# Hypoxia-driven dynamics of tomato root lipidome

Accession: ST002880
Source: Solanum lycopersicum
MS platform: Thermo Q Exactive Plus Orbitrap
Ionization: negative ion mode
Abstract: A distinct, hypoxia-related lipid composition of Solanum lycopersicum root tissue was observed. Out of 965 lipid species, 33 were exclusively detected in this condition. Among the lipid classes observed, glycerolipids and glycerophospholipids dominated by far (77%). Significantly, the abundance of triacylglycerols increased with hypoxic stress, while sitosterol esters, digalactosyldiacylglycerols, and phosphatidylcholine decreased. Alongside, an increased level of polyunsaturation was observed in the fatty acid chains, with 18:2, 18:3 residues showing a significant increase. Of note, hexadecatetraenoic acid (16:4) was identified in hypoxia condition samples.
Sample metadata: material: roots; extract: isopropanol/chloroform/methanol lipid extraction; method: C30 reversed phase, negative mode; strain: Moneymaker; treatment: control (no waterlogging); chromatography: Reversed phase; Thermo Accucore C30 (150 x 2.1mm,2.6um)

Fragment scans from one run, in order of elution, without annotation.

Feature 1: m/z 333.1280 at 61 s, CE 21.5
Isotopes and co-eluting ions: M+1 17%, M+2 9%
#m/z (Th)	Relative (%)
333.1285	100
305.1329	10
299.1403	1
287.1227	1
287.0580	1
271.1453	1
259.0639	1
213.0571	1
189.0569	1
185.0631	1
178.8643	1
165.0279	1
163.0325	32
162.0243	2
147.0553	6
134.8742	1
112.9843	1

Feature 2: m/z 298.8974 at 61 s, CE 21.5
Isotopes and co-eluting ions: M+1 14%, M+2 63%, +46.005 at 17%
#m/z (Th)	Relative (%)
298.8975	20
282.9949	6
281.1397	3
262.9206	100
260.9237	34
184.8982	4
165.9781	4
163.0325	36
87.0073	3

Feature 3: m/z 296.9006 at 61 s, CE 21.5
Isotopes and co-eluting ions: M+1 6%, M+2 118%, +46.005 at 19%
#m/z (Th)	Relative (%)
296.9004	15
278.1841	4
269.0753	5
260.9236	100
253.1804	2
163.0325	30
162.0244	2

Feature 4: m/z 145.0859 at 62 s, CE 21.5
#m/z (Th)	Relative (%)
145.0858	100
127.0751	2
117.0350	4
116.9273	3
116.9194	6
115.9193	69
115.0750	2
101.9324	3
101.0594	9
100.9321	29
100.9128	75
99.9243	3
99.0801	65
83.0487	6
59.0124	3

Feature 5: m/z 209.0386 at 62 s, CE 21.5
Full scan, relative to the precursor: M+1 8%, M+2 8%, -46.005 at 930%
#m/z (Th)	Relative (%)
209.0384	78
180.0310	3
179.0275	100
178.0197	11
164.8837	3
163.0197	12
149.0233	8
146.0474	2

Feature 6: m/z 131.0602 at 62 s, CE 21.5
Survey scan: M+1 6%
#m/z (Th)	Relative (%)
131.0603	100
115.9193	6
113.9248	3
100.9321	2
99.9244	1
87.0436	1
85.0644	7
59.0123	1

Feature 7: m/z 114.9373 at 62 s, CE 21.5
#m/z (Th)	Relative (%)
99.9243	100
99.0437	5
97.9302	13
97.0282	6
71.0487	30
71.0122	5
70.9474	4
68.9943	12
59.0126	2

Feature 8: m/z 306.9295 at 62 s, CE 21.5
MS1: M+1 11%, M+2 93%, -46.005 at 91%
#m/z (Th)	Relative (%)
289.1810	9
263.1055	2
261.9409	7
260.9237	100
235.1336	10
211.1329	3
209.1183	3
185.1174	7
165.0282	12
164.0361	7
163.0325	30
150.0006	2
121.0645	6
97.0644	3

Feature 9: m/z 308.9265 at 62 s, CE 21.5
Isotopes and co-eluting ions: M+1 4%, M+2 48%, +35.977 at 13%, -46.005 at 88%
#m/z (Th)	Relative (%)
291.1967	40
265.1812	6
265.0425	12
263.9364	3
262.9206	100
252.1002	3
251.1647	7
237.1491	3
236.1050	3
229.0523	5
219.0594	2
209.1531	4
209.1177	8
209.0384	2
195.1017	3
185.1172	7
171.1017	18
165.9779	8
163.0325	12
154.9313	2
150.9371	4
137.0960	4
101.0592	2
99.0073	6
87.0072	9
69.9511	6

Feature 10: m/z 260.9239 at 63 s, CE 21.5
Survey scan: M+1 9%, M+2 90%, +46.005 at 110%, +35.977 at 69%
#m/z (Th)	Relative (%)
260.9236	100
233.1104	1
233.0741	1
232.9128	1
219.0592	5
217.0457	1
216.9184	2
215.0906	2
203.0643	1
192.8883	1
189.0483	5
187.0969	4
165.0282	2
163.0325	10
162.0244	1
155.0145	1
148.8981	1
147.0550	1
146.9223	1
145.0305	1
125.0958	2
112.9842	1

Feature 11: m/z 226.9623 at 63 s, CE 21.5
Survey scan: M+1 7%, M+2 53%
#m/z (Th)	Relative (%)
226.9623	100
209.1179	2
183.1381	2
183.1019	1
165.1276	1
165.0911	1
163.0325	17
139.1116	1
121.0281	1

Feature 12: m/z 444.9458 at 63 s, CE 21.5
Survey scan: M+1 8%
#m/z (Th)	Relative (%)
444.9456	100
399.0358	4
380.2529	2
357.1652	1
329.1324	1
324.2278	1
307.2190	1
306.2156	4
305.2130	1
272.9496	2
270.9527	2
245.0752	1
228.9585	1
201.1127	1
180.0658	1
167.9740	1
165.9780	6
165.0284	1
164.0362	1
163.0325	26
149.0594	1
118.9931	1
112.9842	3
59.0122	1

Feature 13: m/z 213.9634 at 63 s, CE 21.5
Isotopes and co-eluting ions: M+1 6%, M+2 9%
#m/z (Th)	Relative (%)
213.9633	100
197.1181	1
150.0009	2
134.0056	4

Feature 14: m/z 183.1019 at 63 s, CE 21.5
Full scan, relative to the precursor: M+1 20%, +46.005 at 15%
#m/z (Th)	Relative (%)
183.1018	35
140.1151	3
139.1116	100
139.0759	3
138.8688	12

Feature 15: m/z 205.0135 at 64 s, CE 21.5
#m/z (Th)	Relative (%)
205.0143	10
177.0483	68
163.0318	2
162.0247	9
161.0229	4
160.9296	4
160.8884	17
159.0269	56
159.0076	100
142.9237	5
131.0124	4
116.9375	22
114.9374	5

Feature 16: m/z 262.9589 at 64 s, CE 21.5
#m/z (Th)	Relative (%)
262.9584	100
244.9480	7
219.0957	82
218.9191	2
163.0325	29
99.9243	7

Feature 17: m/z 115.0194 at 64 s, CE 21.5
#m/z (Th)	Relative (%)
115.0195	37
99.9243	100
99.0438	3
97.9299	8
71.0487	7
68.9943	5

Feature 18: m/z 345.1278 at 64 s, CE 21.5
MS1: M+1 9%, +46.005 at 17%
#m/z (Th)	Relative (%)
345.1313	16
301.1383	18
299.1500	5
245.0752	7
179.0275	2
165.0282	4
163.0325	100
162.0245	3

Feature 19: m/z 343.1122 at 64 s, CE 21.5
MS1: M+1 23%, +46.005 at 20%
#m/z (Th)	Relative (%)
225.1493	4
205.0436	11
177.0482	3
177.0121	3
163.0326	100
162.0245	4
144.9030	2

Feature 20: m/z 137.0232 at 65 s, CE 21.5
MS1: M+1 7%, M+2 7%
#m/z (Th)	Relative (%)
137.0232	100
108.0204	8
94.0365	2
93.0331	88
69.9001	6

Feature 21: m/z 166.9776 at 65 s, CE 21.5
#m/z (Th)	Relative (%)
166.9811	100
135.0094	1
57.9745	1

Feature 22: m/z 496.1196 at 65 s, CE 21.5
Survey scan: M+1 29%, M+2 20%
#m/z (Th)	Relative (%)
329.1335	2
277.1196	3
165.9781	100
163.0326	12
70.0463	2

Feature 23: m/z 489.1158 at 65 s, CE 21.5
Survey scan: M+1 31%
#m/z (Th)	Relative (%)
315.1270	3
165.9778	5
163.0325	33
158.9745	100
115.9194	42
112.9843	7
100.9322	20

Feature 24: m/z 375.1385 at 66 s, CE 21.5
#m/z (Th)	Relative (%)
359.0126	6
357.1669	2
357.0134	4
347.0150	17
331.1349	3
331.0088	3
329.1329	6
267.0583	3
235.9548	8
221.0814	5
220.9672	5
203.9648	4
202.9570	9
182.9998	2
163.0325	100
162.0242	5
147.0554	2
112.9842	4
79.9559	4

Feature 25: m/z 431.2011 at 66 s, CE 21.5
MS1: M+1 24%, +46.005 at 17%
#m/z (Th)	Relative (%)
431.1999	13
387.1503	5
165.9781	10
163.0325	100
112.9842	3

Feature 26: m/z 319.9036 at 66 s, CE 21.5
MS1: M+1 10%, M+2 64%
#m/z (Th)	Relative (%)
301.1812	4
275.9134	4
273.9515	5
257.1913	2
229.9609	11
165.9781	100
164.0362	2
163.0325	16

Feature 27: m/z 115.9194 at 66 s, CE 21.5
#m/z (Th)	Relative (%)
115.9194	100
99.9244	10
70.8890	1
70.8852	1

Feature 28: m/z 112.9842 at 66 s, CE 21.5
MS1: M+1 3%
#m/z (Th)	Relative (%)
112.9842	10
69.7635	3
68.9943	100

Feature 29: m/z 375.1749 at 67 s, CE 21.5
#m/z (Th)	Relative (%)
375.1749	100
359.0119	2
357.1656	1
347.0150	6
329.1330	1
235.9551	3
221.0822	1
220.9677	2
203.9648	2
202.9569	3
163.0325	38
162.0241	2
112.9842	1
79.9558	1

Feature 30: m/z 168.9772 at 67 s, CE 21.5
#m/z (Th)	Relative (%)
168.9773	100
125.0959	21
125.0597	1

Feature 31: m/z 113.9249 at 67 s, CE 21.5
#m/z (Th)	Relative (%)
113.9249	100
107.0302	1
97.9299	11
69.9976	13
68.9943	15

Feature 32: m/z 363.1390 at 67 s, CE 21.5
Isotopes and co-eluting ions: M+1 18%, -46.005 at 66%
#m/z (Th)	Relative (%)
363.1369	8
345.1282	4
275.1226	100
165.0282	3
163.0325	33
162.0240	3
87.0073	13

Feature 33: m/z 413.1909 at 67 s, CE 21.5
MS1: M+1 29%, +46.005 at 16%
#m/z (Th)	Relative (%)
413.1912	12
321.2074	3
245.0754	2
163.0325	100
112.9842	5

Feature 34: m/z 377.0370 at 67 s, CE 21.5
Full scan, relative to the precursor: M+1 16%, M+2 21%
#m/z (Th)	Relative (%)
377.0382	100
358.9951	2
349.0269	6
335.2230	1
317.0596	1
303.1967	3
293.1753	1
284.9735	1
269.0761	1
237.9516	3
235.9551	5
235.0557	1
222.9645	2
221.0816	2
218.9756	5
205.9617	2
204.9539	2
203.9648	3
184.9958	1
165.0280	5
164.0358	1
163.0324	9
162.0254	1
137.0229	1
112.9843	2
79.9559	4
71.0076	1
71.0035	1

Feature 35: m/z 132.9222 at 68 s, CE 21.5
#m/z (Th)	Relative (%)
132.9222	19
116.9196	5
115.9194	100
100.9322	9

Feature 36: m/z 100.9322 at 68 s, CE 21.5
#m/z (Th)	Relative (%)
101.0595	1
100.9629	1
100.9322	100
100.9247	20
100.8983	1
99.9244	22

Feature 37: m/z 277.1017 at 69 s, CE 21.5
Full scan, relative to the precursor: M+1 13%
#m/z (Th)	Relative (%)
277.1021	26
233.1538	5
233.1115	100
205.1593	4
163.0325	32

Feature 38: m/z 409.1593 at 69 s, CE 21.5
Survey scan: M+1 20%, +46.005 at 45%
#m/z (Th)	Relative (%)
409.1593	24
381.1642	3
163.0325	100
147.0552	2

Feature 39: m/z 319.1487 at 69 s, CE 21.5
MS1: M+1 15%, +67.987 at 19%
#m/z (Th)	Relative (%)
319.1493	100
301.1817	5
301.1392	3
275.2021	2
272.9491	1
259.0912	1
257.1907	3
235.1334	2
228.9593	2
165.9781	6
165.0286	1
163.0325	15
162.0242	1
157.0862	2
112.9840	1
57.0331	1

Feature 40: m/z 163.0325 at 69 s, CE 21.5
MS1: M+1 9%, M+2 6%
#m/z (Th)	Relative (%)
163.0325	100
131.0600	1
71.0433	1
57.9745	1
